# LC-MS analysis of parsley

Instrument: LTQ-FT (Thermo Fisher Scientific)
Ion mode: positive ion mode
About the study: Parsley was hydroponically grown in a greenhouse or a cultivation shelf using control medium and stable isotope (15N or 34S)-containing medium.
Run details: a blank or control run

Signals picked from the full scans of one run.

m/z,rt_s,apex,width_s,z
394.9150,5404,7.8e3,21,-
343.2660,5404,6.0e3,27,-
359.2610,5404,4.6e3,44,-
643.5874,5406,7.4e3,125,-
368.5840,5406,5.7e3,27,-
1122.0890,5406,4.2e3,17,-
804.4893,5406,4.2e3,36,-
253.0859,5410,1.0e4,19,-
371.1010,5410,4.2e3,48,-
614.2932,5412,1.5e4,8,-
552.8656,5412,1.3e4,13,-
614.2810,5412,1.1e4,15,-
502.6114,5412,8.2e3,15,-
1348.9187,5412,7.6e3,53,-
921.4345,5412,5.8e3,15,-
1105.6865,5412,5.2e3,15,-
963.5341,5412,4.3e3,238,-
358.3676,5412,4.1e3,23,-
922.3028,5412,3.9e3,21,-
368.5884,5414,7.0e3,13,-
394.9181,5414,6.4e3,23,-
921.4482,5414,6.4e3,32,-
519.9622,5414,4.1e3,123,-
271.1879,5414,3.9e3,59,-
328.2746,5416,1.1e4,46,-
789.8099,5416,1.0e4,13,-
1105.7236,5416,7.2e3,25,-
425.2927,5416,6.7e3,23,-
343.2659,5416,6.7e3,21,-
460.7323,5416,6.3e3,25,-
425.2861,5416,4.9e3,15,-
532.3840,5416,4.8e3,25,-
527.8485,5416,3.9e3,72,-
552.8851,5421,1.6e4,31,-
324.2069,5421,1.1e4,25,-
460.7402,5421,4.5e3,44,-
325.2556,5421,4.4e3,51,-
502.6456,5425,1.1e4,6,-
198.1851,5425,5.1e3,38,-
253.0858,5429,9.9e3,23,-
